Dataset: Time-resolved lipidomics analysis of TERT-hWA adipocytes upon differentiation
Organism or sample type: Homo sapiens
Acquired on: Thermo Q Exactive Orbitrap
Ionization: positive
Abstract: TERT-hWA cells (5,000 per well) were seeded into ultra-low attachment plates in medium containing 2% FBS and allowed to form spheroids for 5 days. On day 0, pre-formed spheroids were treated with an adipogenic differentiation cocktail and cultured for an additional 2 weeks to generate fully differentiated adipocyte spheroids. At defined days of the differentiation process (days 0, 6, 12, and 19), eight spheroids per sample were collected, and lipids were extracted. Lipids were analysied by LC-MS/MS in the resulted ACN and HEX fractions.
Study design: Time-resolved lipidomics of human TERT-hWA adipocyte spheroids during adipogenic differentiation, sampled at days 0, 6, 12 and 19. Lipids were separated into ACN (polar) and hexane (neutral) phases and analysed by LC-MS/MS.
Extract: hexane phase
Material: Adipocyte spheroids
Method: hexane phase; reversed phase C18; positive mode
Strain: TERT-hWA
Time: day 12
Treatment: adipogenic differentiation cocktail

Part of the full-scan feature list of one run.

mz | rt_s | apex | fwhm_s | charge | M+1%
798.6833 | 795 | 4.8e4 | 13 | - | -
603.5231 | 798 | 3.3e5 | 16 | 1 | 40
652.6727 | 798 | 1.8e5 | 16 | 1 | 44
596.6098 | 798 | 1.3e5 | 16 | - | -
783.6117 | 798 | 4.6e4 | 35 | - | -
280.2122 | 798 | 4.1e4 | 38 | - | -
728.5823 | 801 | 9.2e4 | 11 | - | -
639.6598 | 801 | 7.1e4 | 19 | - | -
575.5018 | 801 | 5.3e4 | 11 | - | -
299.1470 | 801 | 4.6e4 | 37 | - | -
288.1808 | 801 | 4.0e4 | 19 | - | -
640.5877 | 803 | 2.6e5 | 16 | 1 | 45
818.1897 | 803 | 1.7e5 | 19 | 1 | 82
577.5195 | 803 | 1.0e5 | 11 | - | -
339.2892 | 803 | 8.4e4 | 19 | - | -
462.1472 | 803 | 6.1e4 | 172 | - | -
350.9875 | 803 | 5.8e4 | 183 | - | -
478.1788 | 803 | 4.3e4 | 48 | - | -
442.3034 | 806 | 4.7e4 | 43 | - | -
271.0331 | 806 | 4.7e4 | 37 | - | -
283.1755 | 806 | 3.4e4 | 21 | - | -
529.4628 | 809 | 3.7e5 | 16 | 1 | 40
393.2985 | 809 | 1.9e5 | 373 | 1 | 24
787.6424 | 809 | 1.2e5 | 16 | 1 | 47
829.6313 | 809 | 1.1e5 | 13 | - | -
359.2543 | 809 | 5.0e4 | 48 | - | -
429.2618 | 809 | 4.5e4 | 46 | - | -
267.1579 | 811 | 6.1e4 | 51 | - | -
757.5952 | 811 | 5.3e4 | 29 | - | -
402.3584 | 811 | 4.1e4 | 40 | - | -
607.4712 | 814 | 2.1e5 | 13 | - | -
408.9183 | 814 | 5.3e4 | 194 | - | -
349.0605 | 814 | 4.5e4 | 46 | - | -
751.5635 | 814 | 3.9e4 | 19 | - | -
1056.2779 | 817 | 2.8e5 | 16 | 1 | 93
811.6424 | 817 | 2.0e5 | 56 | 1 | 52
777.8132 | 817 | 4.8e4 | 21 | - | -
863.6748 | 817 | 4.5e4 | 21 | - | -
806.6874 | 819 | 2.1e5 | 67 | - | -
726.2873 | 819 | 1.3e5 | 13 | 1 | 68
749.4834 | 819 | 1.1e5 | 11 | - | -
329.2301 | 819 | 5.5e4 | 145 | - | -
262.1653 | 819 | 5.1e4 | 172 | - | -
252.2172 | 819 | 4.3e4 | 48 | - | -
996.3110 | 825 | 1.7e5 | 11 | 1 | 86
269.1364 | 825 | 5.1e4 | 56 | - | -
305.2527 | 825 | 4.5e4 | 48 | - | -
266.1965 | 825 | 4.3e4 | 48 | - | -
711.5536 | 827 | 3.5e5 | 16 | 1 | 50
730.5997 | 827 | 1.8e5 | 16 | 1 | 48
704.5826 | 827 | 1.7e5 | 13 | - | -
735.5547 | 827 | 1.3e5 | 13 | - | -
260.1941 | 827 | 5.1e4 | 45 | - | -
792.6726 | 830 | 2.0e5 | 29 | 1 | 58
797.6282 | 830 | 1.8e5 | 27 | 1 | 50
734.6297 | 830 | 1.2e5 | 27 | 1 | 55
271.2270 | 830 | 4.6e4 | 19 | - | -
377.3266 | 830 | 4.6e4 | 48 | - | -
269.1749 | 830 | 3.9e4 | 51 | - | -
786.5739 | 833 | 3.9e5 | 13 | 1 | 80
791.5306 | 833 | 2.4e5 | 13 | - | -
538.3817 | 833 | 1.8e5 | 13 | - | -
814.6052 | 833 | 1.1e5 | 16 | - | -
539.3864 | 833 | 1.1e5 | 11 | - | -
672.7775 | 833 | 4.6e4 | 80 | - | -
794.6877 | 835 | 2.5e5 | 21 | 1 | 56
322.2227 | 835 | 5.1e4 | 196 | - | -
460.3064 | 835 | 4.4e4 | 35 | - | -
253.2162 | 835 | 4.3e4 | 62 | - | -
549.4877 | 838 | 3.8e5 | 13 | 1 | 42
1049.8001 | 838 | 2.2e5 | 19 | 1 | 70
717.4831 | 838 | 1.7e5 | 11 | - | -
793.6150 | 838 | 1.5e5 | 16 | - | -
549.4728 | 838 | 1.5e5 | 16 | - | -
770.6481 | 838 | 1.4e5 | 11 | - | -
724.6098 | 838 | 1.1e5 | 13 | - | -
818.7820 | 838 | 9.4e4 | 373 | - | -
826.7112 | 838 | 9.1e4 | 19 | - | -
290.2845 | 838 | 6.0e4 | 273 | - | -
829.6292 | 838 | 5.9e4 | 30 | - | -
393.2882 | 838 | 5.9e4 | 48 | - | -
295.2268 | 838 | 5.5e4 | 205 | - | -
251.1277 | 838 | 4.9e4 | 67 | - | -
832.7037 | 841 | 2.3e5 | 46 | 1 | 52
831.6690 | 841 | 1.1e5 | 22 | - | -
782.6875 | 841 | 9.7e4 | 35 | - | -
837.6592 | 843 | 1.8e5 | 72 | 1 | 55
807.6904 | 843 | 1.2e5 | 62 | - | -
355.2831 | 843 | 9.6e4 | 16 | - | -
684.8038 | 843 | 7.1e4 | 570 | - | -
301.1621 | 843 | 5.0e4 | 24 | - | -
798.5735 | 846 | 2.0e5 | 16 | 1 | 50
803.5295 | 846 | 1.3e5 | 24 | - | -
761.5702 | 846 | 1.1e5 | 22 | - | -
974.8123 | 846 | 5.0e4 | 102 | - | -
805.6531 | 849 | 7.0e4 | 11 | - | -
858.7190 | 849 | 6.6e4 | 86 | - | -
694.5984 | 852 | 3.6e5 | 22 | 1 | 43
732.6139 | 852 | 2.6e5 | 24 | 1 | 47
701.4102 | 852 | 1.9e5 | 24 | 1 | 52
737.5712 | 852 | 1.8e5 | 19 | 1 | 41
699.5538 | 852 | 1.7e5 | 24 | 1 | 54
860.2721 | 852 | 1.6e5 | 11 | - | -
546.8321 | 852 | 1.5e5 | 755 | - | -
760.8230 | 852 | 1.4e5 | 510 | - | -
317.1153 | 852 | 1.3e5 | 185 | - | -
722.6315 | 852 | 1.0e5 | 16 | - | -
862.2716 | 852 | 8.5e4 | 11 | - | -
409.3724 | 852 | 5.9e4 | 134 | - | -
256.8509 | 852 | 5.2e4 | 51 | - | -
388.2548 | 852 | 4.7e4 | 51 | - | -
685.4368 | 854 | 2.7e5 | 62 | - | -
780.6706 | 854 | 1.2e5 | 67 | 1 | 48
558.8579 | 854 | 1.1e5 | 664 | - | -
785.6276 | 854 | 9.0e4 | 62 | - | -
446.8883 | 854 | 8.0e4 | 548 | - | -
878.7424 | 854 | 6.2e4 | 102 | - | -
715.5275 | 854 | 6.2e4 | 11 | - | -
465.3778 | 854 | 6.1e4 | 56 | - | -
746.5429 | 857 | 3.0e5 | 11 | 1 | 50
801.5236 | 857 | 2.9e5 | 13 | 1 | 61
751.4983 | 857 | 1.9e5 | 13 | 1 | 51
351.0997 | 857 | 1.5e5 | 62 | - | -
544.4746 | 857 | 1.2e5 | 11 | - | -
538.8006 | 859 | 5.4e4 | 43 | - | -
727.5307 | 859 | 4.9e4 | 13 | - | -
288.2173 | 859 | 3.9e4 | 24 | - | -
269.1364 | 862 | 4.9e4 | 46 | - | -
848.7345 | 862 | 4.2e4 | 16 | - | -
873.5443 | 865 | 3.1e5 | 14 | 1 | 67
896.6206 | 865 | 2.0e5 | 11 | 1 | 65
851.5620 | 865 | 1.1e5 | 11 | - | -
720.6149 | 865 | 8.8e4 | 14 | - | -
553.4605 | 868 | 2.5e5 | 56 | - | -
689.5128 | 868 | 1.8e5 | 21 | 1 | 42
823.5337 | 868 | 1.7e5 | 13 | - | -
830.6374 | 868 | 1.3e5 | 13 | - | -
260.1942 | 868 | 4.3e4 | 32 | - | -
642.5680 | 870 | 8.1e4 | 32 | - | -
777.8143 | 870 | 4.1e4 | 16 | - | -
1130.2977 | 873 | 2.1e5 | 13 | 1 | 106
761.5508 | 873 | 2.1e5 | 13 | - | -
763.5559 | 873 | 5.5e4 | 16 | - | -
436.8715 | 873 | 5.1e4 | 29 | - | -
547.4732 | 876 | 1.8e5 | 13 | - | -
346.0099 | 876 | 5.2e4 | 48 | - | -
822.7196 | 876 | 4.8e4 | 21 | - | -
819.7086 | 878 | 1.1e5 | 13 | 1 | 83
271.0332 | 878 | 5.3e4 | 35 | - | -
295.2270 | 878 | 4.7e4 | 27 | - | -
825.6610 | 878 | 4.3e4 | 11 | - | -
285.2429 | 878 | 4.0e4 | 13 | - | -
863.6764 | 881 | 8.1e4 | 78 | 1 | 63
795.6919 | 881 | 6.0e4 | 13 | - | -
384.2080 | 881 | 5.7e4 | 312 | - | -
709.8257 | 881 | 5.6e4 | 317 | - | -
497.4253 | 881 | 4.3e4 | 21 | - | -
313.1622 | 881 | 3.8e4 | 24 | - | -
799.6439 | 884 | 1.1e5 | 29 | 1 | 62
567.3222 | 884 | 6.2e4 | 104 | - | -
470.8129 | 884 | 5.9e4 | 37 | - | -
267.1580 | 884 | 4.9e4 | 54 | - | -
313.2356 | 884 | 4.0e4 | 19 | - | -
332.3316 | 884 | 4.0e4 | 21 | - | -
831.6483 | 886 | 1.6e5 | 24 | 1 | 48
271.1156 | 886 | 4.7e4 | 35 | - | -
478.1789 | 886 | 4.7e4 | 16 | - | -
855.6478 | 889 | 2.0e5 | 32 | 1 | 55
752.7922 | 889 | 5.1e4 | 40 | - | -
394.3018 | 889 | 4.8e4 | 35 | - | -
349.0605 | 889 | 4.6e4 | 35 | - | -
782.6872 | 892 | 9.2e4 | 24 | - | -
787.6425 | 892 | 8.4e4 | 16 | - | -
881.6620 | 892 | 8.2e4 | 72 | 1 | 63
758.6304 | 892 | 8.1e4 | 11 | - | -
737.5739 | 892 | 7.6e4 | 16 | - | -
889.6908 | 892 | 6.8e4 | 48 | - | -
829.6313 | 892 | 5.6e4 | 32 | - | -
631.5546 | 892 | 5.4e4 | 11 | - | -
329.2303 | 892 | 4.8e4 | 37 | - | -
332.9159 | 892 | 4.0e4 | 29 | - | -
694.7192 | 894 | 1.1e5 | 21 | 1 | 55
277.2165 | 894 | 7.3e4 | 11 | - | -
271.1526 | 897 | 5.1e4 | 215 | - | -
768.6712 | 897 | 4.9e4 | 13 | - | -
322.2229 | 897 | 4.7e4 | 51 | - | -
619.5285 | 900 | 1.3e5 | 13 | - | -
884.6827 | 900 | 6.4e4 | 37 | - | -
318.1912 | 900 | 5.5e4 | 166 | - | -
736.5452 | 900 | 4.6e4 | 29 | - | -
288.1807 | 900 | 4.5e4 | 35 | - | -
738.6598 | 902 | 3.3e5 | 24 | 1 | 42
409.3315 | 902 | 2.9e5 | 24 | - | -
752.6765 | 902 | 2.7e5 | 24 | 1 | 66
549.4880 | 902 | 2.0e5 | 13 | - | -
411.3470 | 902 | 1.6e5 | 13 | - | -
1077.8321 | 902 | 1.5e5 | 27 | 1 | 75
821.6476 | 902 | 1.1e5 | 19 | - | -
367.2270 | 902 | 1.1e5 | 11 | - | -
614.5732 | 902 | 9.0e4 | 13 | - | -
